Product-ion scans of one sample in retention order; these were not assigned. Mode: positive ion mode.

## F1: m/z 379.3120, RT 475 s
45.932	74
87.096	88
91.049	84
110.098	73
136.932	86
144.085	75
144.143	33
148.110	84
155.948	67
159.801	55
182.083	197
183.086	73
184.070	152
190.881	70
192.025	60
192.113	74
195.006	80
195.089	137
205.090	51
212.116	78
230.134	56
265.186	44
271.183	107
314.204	63
339.174	71
341.862	107
348.291	82
379.310	999

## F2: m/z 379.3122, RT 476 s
68.928	48
71.965	43
73.905	44
85.060	59
95.084	54
107.086	49
116.967	44
121.059	64
129.016	50
133.103	74
135.066	69
157.097	58
180.046	54
182.085	385
183.086	77
184.074	68
187.987	55
194.019	72
195.092	56
196.121	74
209.105	49
210.126	66
217.163	82
257.223	46
314.137	52
353.220	54
375.764	52
379.312	999

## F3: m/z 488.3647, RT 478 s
88.965	141
97.103	115
120.009	110
184.068	143
197.066	133
204.056	120
205.085	146
207.065	105
208.090	164
210.045	128
218.121	146
222.076	128
226.076	149
228.169	126
246.135	126
297.190	164
305.954	131
362.304	110
366.272	136
388.234	108
402.104	105
404.331	105
413.265	110
426.277	118
485.338	151
486.231	120
486.278	115
488.362	999

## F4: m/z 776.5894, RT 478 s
61.051	64
124.999	65
126.052	68
164.013	70
173.026	72
184.073	999
185.076	74
186.073	79
186.094	69
189.086	80
204.092	77
264.268	94
264.989	64
265.269	85
303.979	71
318.940	65
395.194	65
474.226	82
539.860	67
592.542	69
604.544	78
631.570	81
648.212	74
724.512	67
773.649	71
774.590	104
774.643	123
776.580	76

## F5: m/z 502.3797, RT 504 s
89.057	424
100.988	446
149.057	306
155.082	333
170.073	381
171.117	226
175.095	231
190.958	242
198.060	252
213.034	317
213.109	242
225.015	295
238.142	252
239.239	355
249.179	317
261.142	247
267.184	258
295.068	236
333.294	365
349.315	279
424.235	231
442.341	269
457.277	263
457.345	290
458.200	371
467.205	263
497.237	263
502.379	999

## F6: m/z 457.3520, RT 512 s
85.045	104
86.005	101
98.055	84
125.065	92
144.079	96
147.117	106
155.015	118
168.077	152
169.079	97
184.079	243
193.156	89
199.054	82
199.144	87
246.135	89
265.267	94
280.272	92
311.991	80
334.165	72
342.211	101
368.351	94
373.120	121
383.341	97
392.365	86
411.391	86
412.134	72
438.326	89
454.386	77
457.350	999

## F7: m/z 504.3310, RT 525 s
83.046	200
107.086	188
121.056	230
132.017	173
153.091	334
155.010	227
162.129	316
184.073	250
190.120	438
191.106	167
197.093	194
209.115	206
216.095	295
236.126	250
237.129	203
247.098	164
252.124	161
254.137	531
264.264	313
288.241	200
310.315	194
324.902	182
392.202	483
418.282	164
444.308	236
445.307	164
502.313	170
504.330	999

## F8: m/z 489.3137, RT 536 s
86.095	75
104.106	58
120.965	57
123.121	72
125.030	86
133.063	66
136.075	62
148.069	69
174.118	79
184.079	73
197.035	52
199.060	61
207.156	57
208.168	67
210.180	53
220.166	74
226.114	73
249.182	76
278.140	52
282.293	60
296.196	60
301.209	53
302.248	70
416.285	57
433.257	67
439.327	72
487.212	65
489.314	999

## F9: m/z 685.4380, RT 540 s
86.106	158
109.095	126
146.985	140
171.104	135
176.059	133
184.072	999
196.110	145
204.084	119
224.125	154
242.107	122
245.141	175
255.173	142
275.201	138
300.161	129
327.229	154
370.373	135
372.280	133
378.194	165
398.464	126
517.330	126
530.497	126
545.527	126
547.423	117
553.336	117
605.414	138
607.429	122
609.390	119
685.439	726

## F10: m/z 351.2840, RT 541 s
81.055	124
87.098	169
96.073	113
99.059	132
109.099	187
123.117	113
124.999	158
135.114	140
149.038	256
160.098	140
161.101	161
168.052	198
172.088	121
184.074	999
201.073	116
216.129	116
222.227	142
227.167	177
230.152	140
240.088	187
248.953	129
250.096	169
264.267	311
265.271	166
266.135	124
266.298	245
294.113	111
313.155	177

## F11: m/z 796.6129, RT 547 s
86.094	74
132.107	81
146.980	237
151.137	89
152.060	78
184.073	999
185.076	146
211.054	72
250.175	73
437.185	73
531.253	73
565.953	86
604.537	101
607.574	125
614.496	75
615.480	100
651.516	78
652.549	80
654.555	105
682.471	159
735.468	78
735.531	259
737.467	120
737.533	84
776.573	89
792.567	101
794.604	124
796.617	112

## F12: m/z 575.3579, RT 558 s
95.085	122
117.040	137
120.958	128
131.090	124
169.061	117
195.005	137
209.113	107
221.135	115
227.150	117
251.093	299
269.099	164
270.107	128
291.081	105
292.082	137
312.266	126
348.143	117
403.206	188
404.205	107
411.392	216
419.150	115
443.287	115
444.365	122
463.233	431
472.242	132
496.357	107
531.347	147
532.351	141
575.355	999

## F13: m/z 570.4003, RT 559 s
131.083	121
137.134	131
161.128	129
166.053	161
184.069	163
187.072	136
205.083	360
205.221	163
206.086	206
223.093	178
233.079	388
251.091	999
252.093	255
269.104	174
270.108	182
270.280	142
271.110	129
289.069	153
305.248	134
308.147	195
360.218	136
407.242	155
460.274	157
466.341	157
474.390	163
516.475	129
531.341	360
532.339	140

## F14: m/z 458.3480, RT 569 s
97.064	97
107.045	93
107.064	84
109.062	368
111.045	103
112.913	121
125.058	114
135.038	87
135.071	82
137.059	90
141.054	220
142.061	122
149.079	84
153.055	362
153.086	105
154.054	95
159.066	82
171.068	230
171.117	103
181.048	999
182.055	245
183.048	82
184.080	84
199.060	200
255.123	85
270.309	84
341.179	98
455.340	190

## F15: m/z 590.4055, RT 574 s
62.083	338
89.061	407
99.042	313
113.055	294
178.090	284
181.085	284
184.074	260
188.063	260
207.059	304
212.130	304
255.072	304
265.808	318
268.176	318
270.937	299
281.178	264
304.197	255
413.285	436
419.235	284
478.291	304
479.264	299
508.690	318
529.353	260
535.324	284
550.348	269
587.555	274
588.516	446
588.561	279
590.402	999

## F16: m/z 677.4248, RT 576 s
117.091	58
233.084	63
235.098	42
242.283	39
261.074	55
280.092	60
393.159	51
423.327	39
480.371	47
495.277	51
497.282	40
505.277	193
505.373	39
543.412	39
551.331	77
552.330	40
562.340	43
563.341	44
565.299	58
566.316	42
607.395	132
608.395	46
617.399	164
618.404	127
619.403	42
663.458	47
674.453	68
677.423	999

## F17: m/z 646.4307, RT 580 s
205.087	91
206.091	47
216.143	54
223.098	124
224.101	46
234.151	103
244.135	43
262.145	144
278.141	96
278.774	43
280.155	190
281.152	52
282.156	43
284.150	62
302.137	50
396.269	45
414.261	111
474.282	102
475.294	54
533.294	46
534.307	90
586.408	260
587.410	152
588.418	77
590.403	57
643.466	64
644.415	168
646.430	999

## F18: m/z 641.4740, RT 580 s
91.051	319
123.117	176
189.129	201
196.101	176
203.133	173
216.139	345
223.097	393
232.131	183
234.150	846
244.134	689
245.135	190
262.146	398
278.134	432
280.156	999
281.155	356
296.149	462
298.168	638
302.139	252
318.193	236
320.151	217
322.165	206
410.294	361
472.291	252
477.318	592
478.323	275
532.301	220
534.289	192
585.380	176

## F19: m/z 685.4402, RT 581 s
81.067	155
85.034	138
184.073	136
204.109	129
213.101	160
227.129	119
229.143	122
230.191	172
230.249	150
241.118	124
244.137	129
249.226	122
265.267	131
275.838	143
309.102	143
312.108	122
319.223	207
349.193	119
366.295	169
386.357	136
397.216	129
431.228	174
477.320	212
483.373	119
505.342	124
563.369	138
590.743	131
685.436	999

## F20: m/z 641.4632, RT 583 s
101.073	247
117.089	148
149.045	155
156.845	153
176.108	239
210.079	159
224.145	153
232.135	155
234.154	213
244.129	297
260.128	335
262.147	155
262.191	172
278.135	550
280.158	464
281.136	176
298.165	174
299.175	198
303.144	155
322.165	266
336.192	155
388.247	219
426.240	157
465.342	163
477.319	999
478.322	232
584.390	264
638.486	150

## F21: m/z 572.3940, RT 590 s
175.110	56
202.122	226
220.132	76
221.116	50
226.030	27
230.120	82
231.125	32
248.129	357
249.133	107
255.116	28
266.139	294
267.141	57
267.184	29
268.148	34
288.120	31
289.117	35
317.172	35
348.144	72
348.205	28
400.246	244
401.250	51
458.447	29
460.270	159
461.273	115
462.277	32
512.371	271
513.379	38
572.394	999

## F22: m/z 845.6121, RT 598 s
106.042	105
133.098	109
184.073	999
190.116	101
192.003	118
230.164	96
246.928	98
250.272	98
251.106	99
265.258	101
279.090	141
297.096	188
304.159	99
359.132	96
407.194	107
506.484	136
542.500	121
598.491	101
657.578	98
661.614	154
662.611	168
703.659	126
780.561	143
781.565	157
842.671	107
842.850	109
843.499	174
845.609	357

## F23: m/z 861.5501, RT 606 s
149.059	100
163.112	106
184.075	69
267.121	135
415.177	999
416.179	261
471.238	763
471.317	76
472.240	339
527.301	750
528.303	333
529.309	88
563.228	205
581.240	314
582.242	84
583.367	73
619.289	297
620.295	70
637.300	140
638.304	86
675.352	118
693.358	159
731.419	256
732.422	146
800.541	103
858.527	73
859.540	97
861.553	109

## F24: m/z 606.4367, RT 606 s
95.089	98
106.060	98
111.079	110
123.114	100
133.089	110
146.063	110
149.169	109
166.099	107
173.018	105
179.153	128
203.106	109
216.138	210
224.136	98
258.151	132
262.160	100
271.189	110
276.161	256
280.155	118
281.158	114
322.167	999
323.166	280
416.303	100
434.292	230
435.286	112
546.419	112
590.454	114
603.448	125
604.416	105

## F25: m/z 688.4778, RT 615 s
93.069	87
205.084	138
217.126	65
223.096	82
233.081	304
251.091	999
252.097	241
262.150	58
269.104	484
270.105	125
290.142	93
293.095	78
308.152	112
309.152	91
325.166	271
459.282	82
516.329	82
519.291	93
575.361	76
576.353	118
626.440	61
628.458	143
629.461	115
631.420	226
631.471	96
633.462	62
686.459	179
688.477	950

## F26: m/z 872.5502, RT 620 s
46.954	127
121.061	130
184.070	408
203.128	121
286.268	123
296.091	239
313.093	261
313.278	123
326.184	130
351.146	156
352.294	138
369.160	237
372.187	204
373.179	130
448.302	140
449.165	140
481.103	123
575.495	191
685.605	182
725.534	151
752.607	140
793.576	130
806.581	149
812.534	228
813.543	132
814.554	134
870.692	123
872.549	999

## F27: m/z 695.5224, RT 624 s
87.040	42
205.082	45
228.137	65
246.150	56
256.136	112
256.213	43
257.138	55
274.143	169
275.146	42
284.128	82
292.155	125
302.140	183
303.145	150
312.244	52
320.150	999
321.155	204
322.156	56
338.169	71
340.298	45
376.214	56
377.213	47
394.224	145
395.242	65
396.234	58
507.350	41
532.380	45
566.596	43
632.458	47

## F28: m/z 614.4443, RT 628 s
111.112	98
117.061	118
118.089	102
121.061	102
154.064	130
176.088	102
179.081	95
181.050	97
193.121	130
201.166	100
202.166	109
205.139	248
222.082	120
225.039	106
280.299	95
289.154	121
297.700	121
301.047	109
313.272	97
338.127	95
339.283	106
342.222	100
352.197	109
502.314	251
503.319	243
558.384	153
611.611	107
614.439	999

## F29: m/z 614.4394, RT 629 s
52.077	32
89.056	31
105.070	27
122.067	30
181.050	25
197.912	24
205.084	26
239.095	65
240.090	40
276.121	56
276.924	31
288.137	32
295.137	25
300.316	29
313.345	39
314.278	31
340.397	39
351.198	29
356.066	25
390.189	65
393.323	38
413.358	25
446.258	32
502.315	310
503.315	86
577.521	30
612.354	27
614.439	999

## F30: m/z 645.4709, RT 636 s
109.072	127
113.137	137
115.903	125
123.115	151
160.987	172
200.130	137
207.057	182
207.134	146
217.048	137
231.082	120
234.022	122
235.059	120
253.072	472
335.220	129
337.245	151
406.192	137
439.203	160
467.360	139
507.346	149
535.329	218
535.568	165
536.320	129
538.461	127
547.414	132
590.492	134
591.504	139
642.798	137
645.469	999

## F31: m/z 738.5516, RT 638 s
120.962	49
133.084	73
138.102	46
146.005	47
163.070	79
164.007	103
178.106	48
184.071	104
185.079	47
235.056	77
252.156	48
253.072	91
262.078	48
264.898	48
306.201	50
311.110	46
313.279	111
348.139	50
575.508	64
579.516	55
597.489	111
599.504	176
600.516	71
683.484	48
735.466	60
736.606	78
736.991	49
738.551	999

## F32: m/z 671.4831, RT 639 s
87.040	90
111.116	89
119.080	138
119.099	89
128.118	98
135.082	114
163.148	90
175.142	84
177.173	95
185.140	83
189.162	87
220.133	102
239.238	99
260.211	87
283.291	107
293.288	84
300.288	111
333.203	193
333.240	86
335.222	95
339.289	107
385.293	93
454.301	108
466.182	87
537.539	84
668.617	96
669.953	95
671.488	999

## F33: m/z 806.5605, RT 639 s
117.087	100
146.985	143
184.073	999
184.112	105
185.074	169
227.128	92
266.993	105
282.269	95
297.110	132
309.101	107
321.279	107
417.290	103
448.995	121
601.518	110
623.497	137
627.521	127
628.249	97
738.546	623
739.547	421
740.551	223
747.498	180
749.518	95
750.566	148
751.521	107
803.642	116
804.563	111
804.828	97
806.571	317

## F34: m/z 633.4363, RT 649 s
101.069	218
151.098	122
223.063	165
241.068	137
242.085	143
256.321	145
264.272	201
265.267	133
277.212	173
282.284	118
297.137	188
299.133	135
310.312	120
339.294	137
391.166	139
409.187	197
465.244	133
469.352	143
519.036	124
521.312	330
523.920	156
544.122	122
579.401	130
602.610	169
630.346	178
631.482	248
631.523	248
633.441	999

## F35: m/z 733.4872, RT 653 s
107.964	38
129.094	33
184.073	208
207.102	44
249.109	55
251.092	53
261.080	38
262.080	44
279.087	203
279.131	42
280.091	43
295.110	33
297.098	74
353.157	114
380.363	37
561.341	68
562.339	39
563.358	49
563.463	48
589.550	43
615.494	40
617.394	42
621.359	50
622.372	64
673.469	174
730.526	78
731.522	87
733.487	999

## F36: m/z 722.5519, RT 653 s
120.965	104
121.105	119
124.996	110
172.101	92
184.071	311
249.257	102
264.132	104
264.274	94
265.277	95
267.080	97
283.142	114
290.143	92
313.278	114
316.107	100
340.203	92
411.380	112
445.268	99
542.489	413
578.518	124
605.523	92
605.567	107
627.534	144
651.252	99
666.482	530
679.473	117
720.494	137
720.591	97
722.555	999

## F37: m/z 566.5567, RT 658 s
89.053	118
93.069	128
97.016	130
124.934	212
133.082	133
141.158	122
149.135	133
162.053	120
236.238	120
252.267	128
253.275	283
264.269	999
265.272	404
278.160	124
282.279	520
283.275	112
284.292	137
287.139	126
290.240	141
292.285	116
299.308	220
309.290	157
309.323	114
310.314	208
311.315	198
327.339	245
491.553	124
549.537	112

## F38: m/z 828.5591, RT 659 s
118.086	135
122.093	133
177.108	178
184.070	242
200.054	111
206.888	138
239.094	113
295.117	120
305.978	204
306.180	171
334.163	142
355.146	111
429.093	131
464.091	133
464.298	109
477.335	189
520.323	118
525.331	142
539.351	122
742.558	111
748.561	115
771.466	113
818.456	122
825.540	180
825.594	178
825.638	175
826.668	118
828.558	999

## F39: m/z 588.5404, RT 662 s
155.068	299
167.110	179
207.059	157
215.105	124
255.227	219
260.238	135
265.076	175
279.232	197
287.092	219
307.298	208
308.847	168
334.191	215
357.356	157
361.347	120
375.224	139
411.223	190
419.361	146
459.324	193
499.767	200
518.017	139
548.475	175
548.605	149
560.392	139
571.533	219
586.393	160
586.470	168
586.533	248
588.532	999

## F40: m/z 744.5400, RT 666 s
81.065	78
102.092	93
168.077	104
181.048	145
184.074	398
189.149	77
195.003	79
213.075	77
251.092	368
254.070	87
269.103	245
270.106	196
293.101	105
308.299	149
468.399	99
479.412	80
575.350	91
575.445	84
603.531	116
604.535	148
605.546	357
606.560	200
632.408	89
685.375	127
687.482	90
742.527	999
742.621	102
744.540	707

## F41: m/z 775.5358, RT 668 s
125.090	180
146.979	144
153.165	154
155.104	113
165.009	128
177.110	136
184.073	999
261.081	107
263.250	124
289.065	124
308.884	136
335.231	113
367.227	107
467.346	105
473.066	126
507.461	115
517.401	105
518.419	109
560.541	111
584.060	122
617.539	118
647.447	107
663.631	115
669.723	107
693.993	122
736.567	111
773.584	235
775.532	525

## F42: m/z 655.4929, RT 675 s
140.100	106
181.085	112
187.157	136
211.098	108
225.073	118
243.204	120
244.091	97
247.057	110
261.214	97
264.125	136
287.198	103
295.083	114
313.279	112
318.219	101
337.197	114
339.296	92
360.034	120
412.354	123
441.298	105
510.388	97
520.388	106
544.360	110
561.373	118
578.365	125
588.538	185
589.531	133
592.490	101
655.494	999

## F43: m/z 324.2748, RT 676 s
90.011	142
99.012	362
100.016	114
101.007	117
112.021	151
113.026	106
128.052	84
133.076	93
139.833	132
161.089	110
166.133	80
174.184	132
182.104	86
187.135	145
203.126	104
210.132	91
216.885	67
224.150	136
241.120	91
252.180	119
254.125	114
282.171	134
283.120	69
298.258	121
306.206	76
322.270	58
324.276	999

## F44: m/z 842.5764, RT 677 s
139.083	118
163.090	125
181.103	144
184.079	142
296.964	114
319.167	105
333.099	110
336.223	123
346.166	169
347.170	175
349.134	125
364.176	206
365.189	105
395.170	105
529.340	109
615.492	138
617.552	116
672.614	107
779.993	114
780.557	109
782.554	112
783.556	178
787.511	112
823.537	112
836.175	123
839.606	116
840.667	116
842.573	999

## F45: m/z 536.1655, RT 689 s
101.076	137
147.064	261
149.044	477
151.046	127
167.054	515
176.064	118
187.983	130
207.032	177
223.063	175
262.251	245
264.268	220
281.051	807
282.053	577
282.281	489
283.028	240
283.332	130
285.048	149
299.062	999
300.062	640
301.065	221
326.963	124
328.966	124
341.019	340
344.978	561
346.979	139
415.039	462
416.041	213
417.044	142

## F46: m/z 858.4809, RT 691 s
66.091	164
119.011	369
119.083	999
120.085	294
124.083	172
135.089	164
156.091	178
190.017	161
226.042	180
251.973	175
253.128	219
269.124	191
279.079	189
281.140	286
325.096	194
348.996	178
382.156	180
407.169	194
413.222	203
414.226	375
427.255	907
428.252	230
539.278	300
541.275	178
555.293	208
573.312	463
576.299	178
725.555	197

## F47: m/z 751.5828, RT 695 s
104.106	66
180.110	72
184.073	96
246.150	76
253.070	179
256.133	118
271.081	114
274.145	137
284.129	63
292.154	139
302.141	126
303.150	69
320.149	999
321.152	170
338.163	87
408.326	73
450.294	71
453.354	90
479.374	63
644.427	68
696.514	71
709.382	370
710.387	417
711.386	179
712.377	140
748.494	107
748.544	86
749.547	92

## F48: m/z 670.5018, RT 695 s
109.074	126
137.137	86
148.015	103
149.016	84
176.135	79
195.125	98
205.002	95
215.178	89
251.153	79
259.241	76
264.271	84
283.267	90
286.200	82
301.206	95
311.291	84
316.774	90
382.253	82
429.245	78
446.259	163
470.071	87
539.435	89
558.375	230
559.382	179
560.363	101
654.609	84
667.630	107
668.701	81
670.500	999

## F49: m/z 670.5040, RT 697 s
87.042	47
123.070	40
124.018	44
143.170	39
158.961	37
265.915	45
276.128	46
284.270	57
294.127	37
316.113	46
334.128	69
387.263	45
394.266	46
405.239	35
409.322	39
428.243	55
446.257	58
487.240	40
546.066	35
558.378	123
558.459	35
559.376	86
559.422	40
560.395	48
603.483	44
618.340	34
667.583	43
670.501	999

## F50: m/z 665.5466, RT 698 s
121.063	137
124.087	104
132.095	91
147.111	115
177.129	104
178.122	98
180.067	122
192.767	106
202.121	157
204.137	485
230.119	91
234.144	109
249.132	111
250.150	104
269.248	109
276.125	999
277.128	235
278.130	120
286.117	91
294.132	279
311.234	104
312.294	100
330.217	91
558.381	148
603.469	93
634.280	95
661.658	109
663.674	120

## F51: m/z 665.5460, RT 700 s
57.089	98
109.064	94
111.045	94
119.053	98
121.064	182
135.075	107
141.135	90
157.154	90
171.908	101
172.086	101
174.147	95
175.103	188
199.063	97
202.134	303
204.139	511
205.096	90
205.142	120
221.153	95
248.134	141
250.144	100
264.261	123
264.284	94
276.124	999
277.129	160
293.701	101
294.136	576
662.475	113
663.633	88

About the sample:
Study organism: Homo sapiens
Mass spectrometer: maXis
Preparation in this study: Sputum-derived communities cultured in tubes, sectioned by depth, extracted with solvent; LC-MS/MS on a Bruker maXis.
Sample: material: sputum culture section
Data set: 3D WinCF Tubes
